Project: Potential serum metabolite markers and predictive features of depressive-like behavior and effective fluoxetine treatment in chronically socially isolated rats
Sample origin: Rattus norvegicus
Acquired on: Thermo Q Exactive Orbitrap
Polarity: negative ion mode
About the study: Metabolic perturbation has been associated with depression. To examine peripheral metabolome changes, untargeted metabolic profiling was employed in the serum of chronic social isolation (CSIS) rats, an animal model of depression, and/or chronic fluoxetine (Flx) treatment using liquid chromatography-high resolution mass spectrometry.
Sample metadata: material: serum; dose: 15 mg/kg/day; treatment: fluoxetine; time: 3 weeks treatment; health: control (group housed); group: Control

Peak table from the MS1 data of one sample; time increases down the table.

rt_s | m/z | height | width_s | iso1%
1371 | 170.8717 | 1.6e5 | 49 | -
1371 | 144.9604 | 1.5e5 | 46 | -
1371 | 128.8793 | 1.1e5 | 46 | -
1371 | 172.8685 | 1.0e5 | 43 | -
1371 | 144.9443 | 9.3e4 | 33 | -
1371 | 204.9445 | 8.5e4 | 33 | -
1371 | 258.9156 | 7.6e4 | 43 | -
1371 | 180.9183 | 7.4e4 | 72 | -
1371 | 214.8805 | 5.2e4 | 36 | -
1371 | 90.0195 | 4.5e4 | 810 | -
1371 | 191.9294 | 4.5e4 | 36 | -
1371 | 141.9135 | 3.7e4 | 33 | -
1371 | 103.9212 | 3.2e4 | 30 | -
1371 | 160.9552 | 2.7e4 | 36 | -
1371 | 240.9111 | 2.4e4 | 46 | -
1371 | 320.8860 | 2.2e4 | 40 | -
1371 | 404.8456 | 2.1e4 | 33 | -
1371 | 129.9608 | 2.0e4 | 53 | -
1371 | 130.8763 | 2.0e4 | 53 | -
1371 | 482.7888 | 1.8e4 | 23 | -
1371 | 324.8505 | 1.8e4 | 33 | -
1371 | 104.9291 | 1.8e4 | 20 | -
1371 | 174.8657 | 1.7e4 | 46 | -
1371 | 176.9258 | 1.7e4 | 53 | -
1371 | 216.8773 | 1.7e4 | 33 | -
1371 | 243.9131 | 1.6e4 | 46 | -
1371 | 193.8776 | 1.5e4 | 43 | -
1371 | 123.9031 | 1.5e4 | 33 | -
1371 | 308.8636 | 1.5e4 | 26 | -
1371 | 251.9448 | 1.4e4 | 36 | -
1371 | 476.7754 | 1.4e4 | 20 | -
1371 | 143.9106 | 1.4e4 | 33 | -
1371 | 116.9658 | 1.3e4 | 40 | -
1371 | 400.8871 | 1.2e4 | 40 | -
1371 | 350.8741 | 1.1e4 | 20 | -
1371 | 330.8066 | 1.1e4 | 36 | -
1371 | 168.8764 | 1.0e4 | 40 | -
1371 | 278.9807 | 1.0e4 | 112 | -
1371 | 616.7853 | 9.7e3 | 30 | -
1371 | 112.0054 | 8.9e3 | 56 | -
1371 | 118.9449 | 8.8e3 | 20 | -
1371 | 328.8269 | 8.7e3 | 26 | -
1371 | 163.9299 | 8.7e3 | 33 | -
1374 | 188.9499 | 2.5e5 | 46 | 4
1374 | 336.8586 | 1.9e5 | 30 | 9
1374 | 197.8903 | 1.3e5 | 30 | -
1374 | 180.9004 | 9.0e4 | 40 | -
1374 | 334.8793 | 8.9e4 | 36 | 10
1374 | 123.9476 | 6.7e4 | 40 | -
1374 | 386.8409 | 5.8e4 | 33 | 17
1374 | 207.9190 | 5.5e4 | 30 | -
1374 | 241.9163 | 4.7e4 | 49 | -
1374 | 234.9548 | 3.9e4 | 46 | -
1374 | 199.8874 | 3.9e4 | 33 | -
1374 | 136.9109 | 3.8e4 | 36 | -
1374 | 340.8354 | 3.4e4 | 33 | -
1374 | 153.9010 | 3.3e4 | 26 | -
1374 | 334.8637 | 3.2e4 | 23 | -
1374 | 402.8665 | 2.8e4 | 36 | -
1374 | 122.8955 | 2.5e4 | 43 | -
1374 | 326.8299 | 2.3e4 | 26 | -
1374 | 190.9209 | 2.2e4 | 40 | -
1374 | 100.9545 | 2.2e4 | 40 | -
1374 | 205.9398 | 2.2e4 | 36 | -
1374 | 206.9731 | 2.1e4 | 86 | -
1374 | 332.8999 | 2.0e4 | 40 | -
1374 | 470.8537 | 1.8e4 | 40 | -
1374 | 408.8228 | 1.7e4 | 33 | -
1374 | 87.9260 | 1.7e4 | 23 | -
1374 | 186.9545 | 1.5e4 | 46 | -
1374 | 105.9370 | 1.3e4 | 36 | -
1374 | 138.9080 | 1.3e4 | 33 | -
1374 | 106.9448 | 1.2e4 | 30 | -
1374 | 248.8871 | 1.2e4 | 46 | -
1374 | 548.7971 | 1.2e4 | 16 | -
1374 | 353.8488 | 1.1e4 | 30 | -
1374 | 124.8868 | 1.0e4 | 53 | -
1374 | 195.8950 | 9.9e3 | 30 | -
1374 | 256.9551 | 9.9e3 | 56 | -
1374 | 224.9263 | 9.8e3 | 115 | -
1374 | 630.8021 | 9.1e3 | 89 | -
1374 | 241.8989 | 8.9e3 | 33 | -
1374 | 554.7527 | 8.6e3 | 16 | -
1374 | 191.9599 | 8.2e3 | 46 | -
1377 | 224.9092 | 3.9e4 | 23 | -
1377 | 182.8972 | 3.0e4 | 33 | -
1377 | 147.9401 | 2.8e4 | 40 | -
1377 | 480.8095 | 2.0e4 | 30 | -
1377 | 472.8331 | 1.3e4 | 43 | -
1377 | 376.8121 | 1.3e4 | 46 | -
1377 | 92.9208 | 1.1e4 | 30 | -
1377 | 220.8963 | 1.1e4 | 26 | -
1377 | 202.9494 | 8.4e3 | 23 | -
1384 | 326.9032 | 2.5e4 | 56 | -
1387 | 129.0206 | 2.2e4 | 49 | -
1387 | 538.8406 | 8.2e3 | 43 | -
1387 | 201.9272 | 8.2e3 | 53 | -
1387 | 181.9313 | 8.1e3 | 89 | -
1391 | 89.0346 | 4.3e4 | 20 | -
1391 | 77.0156 | 1.3e4 | 40 | -
1391 | 430.8668 | 1.2e4 | 43 | -
1391 | 394.8904 | 1.0e4 | 63 | -
1391 | 103.9531 | 9.8e3 | 109 | -
1391 | 94.0395 | 9.5e3 | 231 | -
1394 | 75.0089 | 3.5e5 | 20 | -
1394 | 117.0570 | 1.1e5 | 281 | 7
1394 | 214.8976 | 7.2e4 | 158 | -
1394 | 232.9755 | 3.1e4 | 102 | -
1394 | 256.9366 | 2.4e4 | 86 | -
1394 | 324.9239 | 2.3e4 | 122 | -
1394 | 302.9418 | 2.0e4 | 59 | -
1394 | 300.9626 | 1.4e4 | 66 | -
1394 | 112.9907 | 1.3e4 | 43 | -
1394 | 268.9520 | 9.8e3 | 142 | -
1394 | 141.0206 | 9.4e3 | 82 | -
1397 | 197.9637 | 2.2e4 | 86 | -
1397 | 392.9111 | 9.2e3 | 49 | -
1400 | 121.9145 | 8.2e3 | 333 | -
1404 | 346.9681 | 9.9e3 | 373 | -
1407 | 61.9883 | 4.6e5 | 13 | -
1410 | 101.0254 | 1.5e5 | 53 | -
1410 | 89.0028 | 5.4e4 | 20 | -
1410 | 224.9997 | 2.4e4 | 265 | -
1410 | 77.0156 | 1.4e4 | 36 | -
1410 | 202.0421 | 8.6e3 | 86 | -
1414 | 89.0473 | 5.8e4 | 26 | -
1417 | 61.9883 | 4.9e5 | 20 | -
1417 | 71.0139 | 6.2e4 | 46 | -
1423 | 160.8430 | 5.3e5 | 46 | -
1423 | 118.9054 | 2.5e5 | 119 | -
1423 | 89.0133 | 2.0e4 | 59 | -
1423 | 166.8341 | 1.8e4 | 56 | -
1423 | 238.9499 | 9.8e3 | 79 | -
1427 | 75.0090 | 3.5e5 | 26 | -
1427 | 128.9342 | 3.1e5 | 122 | -
1427 | 89.0067 | 1.1e4 | 112 | -
1427 | 368.9499 | 9.7e3 | 92 | -
1427 | 221.0127 | 9.1e3 | 86 | -
1430 | 201.0387 | 8.1e4 | 232 | -
1430 | 112.9911 | 1.4e4 | 102 | -
1433 | 162.0499 | 8.2e3 | 43 | -
1437 | 337.0128 | 8.8e3 | 232 | -
1440 | 89.0471 | 5.6e4 | 16 | -
1447 | 129.0206 | 2.3e4 | 26 | -
1450 | 120.9025 | 7.5e4 | 99 | -
1453 | 103.0411 | 4.8e5 | 30 | -
1453 | 92.9755 | 8.0e4 | 806 | -
1453 | 145.0518 | 3.6e4 | 66 | -
1453 | 228.8840 | 2.1e4 | 33 | -
1453 | 138.8701 | 1.8e4 | 36 | -
1453 | 192.9079 | 1.3e4 | 33 | -
1453 | 112.9413 | 1.2e4 | 33 | -
1453 | 191.9945 | 9.0e3 | 30 | -
1453 | 203.8687 | 8.3e3 | 33 | -
1456 | 75.0090 | 3.4e5 | 56 | -
1456 | 174.8296 | 1.9e5 | 40 | -
1456 | 224.8887 | 1.1e5 | 30 | 8
1456 | 186.9153 | 9.9e4 | 30 | -
1456 | 131.0725 | 9.7e4 | 279 | -
1456 | 188.9123 | 9.0e4 | 30 | 8
1456 | 222.8917 | 8.6e4 | 30 | -
1456 | 197.8528 | 7.3e4 | 36 | 6
1456 | 195.8558 | 6.9e4 | 33 | -
1456 | 198.9232 | 6.9e4 | 30 | -
1456 | 136.8733 | 6.6e4 | 36 | -
1456 | 180.8629 | 6.4e4 | 36 | -
1456 | 193.8401 | 5.5e4 | 40 | -
1456 | 134.8764 | 5.4e4 | 33 | -
1456 | 176.8270 | 5.2e4 | 43 | -
1456 | 154.9339 | 4.9e4 | 30 | -
1456 | 178.8659 | 4.6e4 | 33 | -
1456 | 191.8433 | 4.4e4 | 33 | -
1456 | 200.9202 | 3.8e4 | 33 | -
1456 | 156.9306 | 3.1e4 | 30 | 20
1456 | 202.9190 | 2.8e4 | 26 | -
1456 | 110.9442 | 2.2e4 | 30 | -
1456 | 195.8376 | 2.1e4 | 36 | -
1456 | 201.8486 | 2.0e4 | 30 | -
1456 | 182.8602 | 1.8e4 | 40 | -
1456 | 138.8723 | 1.6e4 | 23 | -
1456 | 140.8693 | 1.5e4 | 23 | -
1456 | 222.8732 | 1.3e4 | 30 | -
1456 | 197.8358 | 1.3e4 | 30 | -
1456 | 262.7997 | 1.2e4 | 33 | -
1456 | 152.9546 | 1.2e4 | 33 | -
1456 | 184.8585 | 1.1e4 | 43 | -
1456 | 220.8758 | 9.4e3 | 30 | -
1460 | 89.0071 | 1.5e4 | 26 | -
1460 | 112.9837 | 1.1e4 | 82 | -
1463 | 175.8291 | 1.3e4 | 36 | -
1466 | 89.0030 | 6.1e4 | 36 | -
1466 | 89.0156 | 4.6e4 | 30 | -
1466 | 89.0334 | 4.1e4 | 26 | -
1470 | 89.0481 | 4.4e4 | 36 | -
1470 | 129.0206 | 2.3e4 | 53 | -
1470 | 89.0413 | 1.4e4 | 43 | -
1473 | 103.0411 | 4.5e5 | 43 | -
1476 | 129.0570 | 3.0e5 | 20 | -
1476 | 157.8731 | 7.4e4 | 319 | -
1476 | 71.0139 | 6.0e4 | 69 | -
